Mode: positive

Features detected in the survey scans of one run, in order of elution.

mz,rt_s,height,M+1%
555.560,978,7.8e1,-
540.427,978,7.5e1,-
637.623,978,6.1e1,-
608.521,979,1.2e2,-
609.041,979,1.1e2,-
701.261,979,1.0e2,57
654.250,979,7.8e1,-
648.301,979,7.2e1,-
665.198,979,6.0e1,-
513.510,979,5.3e1,-
680.277,979,4.9e1,-
1253.482,979,4.7e1,-
349.287,979,4.5e1,-
721.252,979,4.4e1,-
694.265,979,1.4e2,58
1819.806,979,1.4e2,121
616.454,979,8.5e1,-
1227.508,979,7.1e1,102
651.260,979,5.5e1,-
608.838,980,1.3e2,-
605.560,980,1.3e2,-
335.273,980,1.2e2,-
705.257,980,1.0e2,-
1277.497,980,9.4e1,80
687.244,980,8.9e1,-
637.252,980,8.2e1,-
422.358,980,7.3e1,-
651.269,980,6.2e1,-
291.252,980,6.2e1,-
710.278,980,6.2e1,-
679.275,980,5.9e1,-
712.279,980,5.8e1,-
609.546,980,1.4e2,-
441.353,980,1.1e2,-
452.402,980,1.0e2,-
512.394,980,1.0e2,-
642.261,980,4.5e1,-
1139.713,980,3.8e1,-
920.652,981,1.4e2,68
569.559,981,8.9e1,-
658.602,981,7.8e1,-
568.449,981,6.9e1,-
583.584,981,6.5e1,-
291.249,981,6.0e1,-
969.617,981,4.8e1,-
680.685,981,4.1e1,-
634.605,982,1.3e2,-
523.484,982,1.2e2,-
469.353,982,6.0e1,-
426.387,982,5.3e1,-
686.521,982,4.7e1,-
585.449,982,1.3e2,-
380.312,982,8.4e1,-
439.383,982,7.7e1,-
649.617,982,6.4e1,-
480.439,983,1.2e2,-
650.641,983,1.0e2,-
900.502,983,9.3e1,-
925.617,983,9.0e1,-
525.507,983,8.9e1,-
491.409,983,8.6e1,-
461.366,983,8.0e1,-
102.082,983,7.6e1,-
623.605,983,7.4e1,-
671.556,983,6.6e1,-
408.352,983,6.3e1,-
860.459,983,5.9e1,-
665.648,983,5.2e1,-
426.393,983,4.9e1,-
402.281,983,4.7e1,-
381.316,983,4.6e1,-
195.121,983,3.7e1,-
396.325,983,1.4e2,-
881.588,983,1.3e2,51
530.445,983,1.1e2,-
544.463,983,1.1e2,-
557.446,983,1.0e2,-
561.497,983,9.5e1,-
453.401,983,8.2e1,-
678.645,983,7.7e1,-
668.586,983,7.6e1,-
663.628,983,7.0e1,-
484.477,983,6.9e1,-
644.472,983,5.8e1,-
368.305,983,5.0e1,-
583.461,983,4.9e1,-
511.381,983,4.5e1,-
579.546,984,1.4e2,-
573.455,984,1.4e2,-
603.531,984,1.2e2,-
642.558,984,1.1e2,-
595.573,984,1.1e2,-
447.345,984,1.0e2,-
512.401,984,1.0e2,-
503.404,984,9.9e1,-
631.578,984,8.0e1,-
491.419,984,7.1e1,-
411.352,984,6.7e1,-
528.530,984,4.6e1,-
847.617,984,4.4e1,-
598.511,984,9.2e1,-
654.570,984,9.1e1,-
692.659,984,7.3e1,-
569.455,984,6.5e1,-
556.561,984,6.3e1,-
541.417,984,5.5e1,-
611.608,984,5.5e1,-
409.344,984,5.0e1,-
471.361,984,5.0e1,-
457.346,984,4.8e1,-
628.550,985,1.2e2,-
650.619,985,1.1e2,-
479.413,985,1.0e2,-
610.616,985,1.0e2,-
624.623,985,9.9e1,-
633.589,985,9.1e1,-
477.392,985,8.3e1,-
617.563,985,7.7e1,-
462.383,985,6.6e1,-
655.543,985,6.5e1,-
422.354,985,6.1e1,-
619.409,985,4.0e1,-
837.565,985,1.4e2,46
636.616,985,1.2e2,-
615.503,985,1.2e2,-
366.309,985,9.7e1,-
436.374,985,8.0e1,-
103.957,985,5.5e1,-
444.334,985,4.5e1,-
724.626,985,4.1e1,-
714.663,985,3.8e1,-
182.963,985,3.4e1,-
793.542,986,1.4e2,64
357.258,986,1.2e2,-
504.434,986,1.2e2,-
507.450,986,1.1e2,-
394.332,986,6.9e1,-
515.410,986,6.8e1,-
702.663,986,6.3e1,-
433.339,986,5.6e1,-
542.550,986,5.1e1,-
412.361,986,5.1e1,-
539.398,986,4.3e1,-
662.618,986,1.2e2,-
521.464,986,1.1e2,-
502.413,986,8.1e1,-
499.395,986,8.0e1,-
467.421,986,7.6e1,-
415.290,986,7.2e1,-
662.628,987,1.2e2,-
553.538,987,1.1e2,-
587.493,987,1.1e2,-
638.620,987,1.0e2,-
146.981,987,8.1e1,-
750.517,987,7.8e1,-
698.593,987,7.2e1,-
682.598,987,7.2e1,-
540.425,987,7.2e1,-
697.572,987,7.1e1,-
692.681,987,6.2e1,-
368.299,987,5.4e1,-
434.358,987,4.8e1,-
605.547,987,1.4e2,-
626.544,987,1.1e2,-
424.353,987,1.1e2,-
561.499,987,1.1e2,-
495.452,987,9.9e1,-
481.433,987,8.6e1,-
448.368,987,6.7e1,-
458.345,987,4.4e1,-
603.538,988,1.2e2,-
478.421,988,1.1e2,-
498.483,988,1.1e2,-
543.426,988,1.0e2,-
533.467,988,9.6e1,-
630.462,988,6.2e1,-
652.530,988,5.5e1,-
747.545,988,5.4e1,-
688.488,988,4.7e1,-
730.681,988,4.6e1,-
593.551,988,1.4e2,-
610.599,988,1.1e2,-
758.577,988,9.2e1,-
513.408,988,8.8e1,-
437.371,988,8.1e1,-
397.329,988,7.1e1,-
476.402,988,7.0e1,-
381.315,988,5.6e1,-
371.273,988,5.2e1,-
365.281,988,4.8e1,-
691.664,988,4.2e1,-
577.525,989,1.3e2,-
558.474,989,1.0e2,-
519.445,989,8.5e1,-
638.642,989,7.9e1,-
649.616,989,7.9e1,-
645.586,989,6.5e1,-
809.506,989,6.2e1,-
795.531,989,5.0e1,-
679.424,989,4.0e1,-
551.509,989,1.4e2,-
526.518,989,1.3e2,48
746.545,989,1.2e2,-
509.465,989,1.1e2,-
609.279,989,1.1e2,-
664.638,989,9.8e1,-
790.569,989,8.2e1,-
690.652,989,8.0e1,-
497.469,989,7.7e1,-
680.673,989,5.2e1,-
349.286,989,3.9e1,-
776.570,989,3.5e1,-
523.475,990,1.4e2,-
607.565,990,1.3e2,-
424.361,990,1.1e2,-
684.577,990,1.0e2,-
652.646,990,8.7e1,-
380.317,990,8.5e1,-
425.365,990,7.6e1,-
488.394,990,7.3e1,-
273.167,990,6.5e1,-
469.282,990,6.2e1,-
422.361,990,6.2e1,-
429.308,990,5.9e1,-
537.498,990,1.4e2,-
705.499,990,1.3e2,51
465.388,990,9.9e1,-
623.599,990,8.0e1,-
678.655,990,7.4e1,-
377.294,990,7.3e1,-
367.300,990,7.0e1,-
446.336,990,6.8e1,-
750.533,990,6.1e1,-
837.582,990,5.7e1,-
754.652,990,4.1e1,-
570.586,990,3.8e1,-
702.523,991,1.4e2,-
628.534,991,1.3e2,-
438.379,991,1.2e2,-
357.254,991,1.2e2,-
543.431,991,9.3e1,-
423.348,991,8.9e1,-
505.432,991,7.9e1,-
555.439,991,7.0e1,-
927.231,991,4.8e1,-
542.552,991,4.1e1,-
635.419,991,3.8e1,-
615.486,991,1.2e2,-
539.511,991,1.2e2,-
609.585,991,1.1e2,-
575.508,991,1.1e2,-
714.557,991,1.0e2,-
558.479,991,9.1e1,-
666.648,991,6.7e1,-
541.429,991,6.6e1,-
556.562,991,5.5e1,-
926.245,991,5.5e1,-
371.265,991,4.4e1,-
672.493,991,4.4e1,-
391.284,992,1.2e2,-
587.481,992,1.2e2,-
501.394,992,8.7e1,-
672.615,992,8.3e1,-
499.388,992,7.6e1,-
699.585,992,7.6e1,-
924.233,992,7.1e1,-
470.453,992,6.9e1,-
291.250,992,5.1e1,-
523.484,992,1.2e2,-
491.411,992,1.0e2,-
545.457,992,8.2e1,-
102.083,992,7.5e1,-
431.317,992,4.2e1,-
382.329,992,4.0e1,-
412.372,992,3.9e1,-
365.285,992,3.4e1,-
556.436,993,1.4e2,-
498.389,993,1.4e2,-
591.535,993,1.2e2,-
519.452,993,8.8e1,-
473.350,993,8.8e1,-
618.443,993,5.9e1,-
626.526,993,1.4e2,-
558.472,993,1.1e2,-
589.512,993,1.1e2,-
487.362,993,1.0e2,-
449.369,993,9.6e1,-
459.341,993,9.5e1,-
627.519,993,9.2e1,-
698.606,993,8.6e1,-
671.533,993,8.5e1,-
655.562,993,8.2e1,-
704.671,993,6.8e1,-
925.240,993,6.3e1,-
662.486,993,6.2e1,-
541.543,993,5.1e1,-
750.521,993,4.8e1,-
514.522,993,3.7e1,-
535.472,994,1.3e2,-
517.419,994,1.1e2,-
461.366,994,8.0e1,-
425.361,994,7.7e1,-
355.287,994,5.7e1,-
392.301,994,5.6e1,-
409.349,994,4.7e1,-
614.165,994,1.2e2,-
577.521,994,1.2e2,-
523.474,994,1.1e2,-
683.178,994,9.9e1,-
581.570,994,9.5e1,-
437.368,994,8.3e1,-
732.162,994,8.1e1,-
516.427,994,6.8e1,-
690.173,994,6.7e1,52
711.186,994,6.7e1,-
583.584,994,6.6e1,-
663.631,994,5.9e1,-
734.161,994,5.6e1,-
677.641,994,5.5e1,-
741.191,994,5.2e1,-
708.185,994,4.5e1,-
659.620,994,4.3e1,-
699.176,994,4.2e1,-
601.499,995,1.2e2,-
716.168,995,1.2e2,55
709.203,995,1.1e2,-
684.176,995,1.0e2,-
712.181,995,6.9e1,-
728.174,995,6.4e1,-
575.404,995,6.1e1,-
554.435,995,6.1e1,-
739.188,995,5.5e1,-
596.465,995,5.2e1,-
656.194,995,3.6e1,-
607.564,995,1.3e2,-
495.444,995,1.1e2,-
503.403,995,8.8e1,-
583.474,995,8.0e1,-
511.487,995,6.9e1,-
408.354,995,6.9e1,-
654.198,995,6.4e1,-
217.104,995,6.1e1,-
345.239,995,4.4e1,-
472.370,995,4.2e1,-
687.176,995,4.2e1,-
624.611,996,1.0e2,-
686.606,996,8.2e1,-
371.277,996,6.2e1,-
675.624,996,5.8e1,-
411.355,996,5.7e1,-
447.335,996,1.2e2,-
483.416,996,1.1e2,-
615.162,996,5.5e1,-
606.271,996,5.3e1,-
481.422,997,1.3e2,-
640.544,997,1.1e2,-
662.619,997,1.1e2,-
527.414,997,1.0e2,-
443.322,997,7.9e1,-
643.581,997,5.9e1,-
427.384,997,4.3e1,-
369.312,997,3.9e1,-
655.196,997,3.8e1,-
559.467,997,1.0e2,-
617.449,997,9.7e1,-
670.578,997,9.4e1,-
712.608,997,7.5e1,-
760.552,997,3.5e1,-
458.351,997,3.4e1,-
648.618,998,1.3e2,-
504.426,998,1.0e2,-
450.398,998,9.3e1,-
674.627,998,9.2e1,-
599.487,998,9.0e1,-
497.473,998,7.7e1,-
540.430,998,7.3e1,-
689.497,998,3.8e1,-
493.432,999,1.1e2,-
450.392,999,1.0e2,-
526.525,999,9.6e1,-
397.325,999,8.4e1,-
703.532,999,7.5e1,-
433.346,999,4.3e1,-
528.536,999,3.7e1,-
567.542,999,1.2e2,-
684.585,999,1.2e2,-
476.399,999,8.4e1,-
479.420,999,8.1e1,-
488.396,999,6.9e1,-
569.560,999,6.4e1,-
708.480,999,4.2e1,-
436.376,1000,1.3e2,-
429.235,1000,1.2e2,-
558.472,1000,1.0e2,-
798.561,1000,7.2e1,-
724.622,1000,4.9e1,-
707.469,1000,4.4e1,-
499.489,1000,3.9e1,-
635.393,1000,3.4e1,-
549.487,1000,1.3e2,-
